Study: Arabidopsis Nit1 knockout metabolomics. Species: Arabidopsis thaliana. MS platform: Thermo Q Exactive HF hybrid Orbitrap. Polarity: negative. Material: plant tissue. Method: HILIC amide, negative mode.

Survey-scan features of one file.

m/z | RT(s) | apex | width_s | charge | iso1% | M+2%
177.951 | 610 | 7.8e5 | 8 | - | - | -
322.908 | 610 | 7.0e5 | 6 | - | - | -
150.953 | 610 | 5.0e5 | 6 | - | - | -
303.456 | 610 | 4.5e5 | 3 | - | - | -
306.384 | 610 | 3.7e5 | 5 | - | - | -
573.325 | 610 | 2.7e5 | 4 | - | - | -
451.862 | 610 | 3.6e6 | 6 | - | - | -
174.320 | 610 | 7.4e5 | 5 | - | - | -
388.976 | 610 | 6.9e5 | 2 | - | - | -
175.594 | 610 | 6.9e5 | 5 | - | - | -
567.808 | 610 | 6.4e5 | 4 | - | - | -
631.806 | 610 | 6.2e5 | 4 | - | - | -
442.862 | 610 | 5.0e5 | 5 | - | - | -
372.901 | 610 | 3.6e5 | 5 | - | - | -
695.290 | 610 | 3.0e5 | 4 | - | - | -
174.998 | 611 | 3.3e6 | 7 | - | - | -
174.946 | 611 | 3.3e6 | 6 | - | - | -
565.048 | 611 | 2.0e6 | 2 | 1 | 14 | -
241.012 | 611 | 1.8e6 | 2 | - | - | -
649.001 | 611 | 1.3e6 | 2 | - | - | -
304.811 | 611 | 6.9e5 | 6 | - | - | -
430.952 | 611 | 6.2e5 | 2 | - | - | -
177.816 | 611 | 5.9e5 | 5 | - | - | -
172.163 | 611 | 5.0e5 | 6 | - | - | -
437.851 | 611 | 4.3e5 | 3 | - | - | -
434.845 | 611 | 4.3e5 | 4 | - | - | -
314.864 | 611 | 3.8e5 | 3 | - | - | -
700.745 | 611 | 3.7e5 | 3 | - | - | -
175.591 | 611 | 3.5e5 | 5 | - | - | -
311.522 | 611 | 2.6e5 | 4 | - | - | -
570.787 | 611 | 2.5e6 | 4 | - | - | -
304.898 | 611 | 1.7e6 | 5 | - | - | -
502.829 | 611 | 7.6e5 | 4 | - | - | -
632.788 | 611 | 4.7e5 | 3 | - | - | -
444.822 | 611 | 4.0e5 | 2 | - | - | -
697.767 | 611 | 3.4e5 | 2 | - | - | -
508.346 | 611 | 2.6e5 | 6 | - | - | -
174.915 | 612 | 2.8e6 | 5 | - | - | -
174.995 | 612 | 1.8e6 | 2 | - | - | -
98.955 | 612 | 8.2e5 | 4 | - | - | -
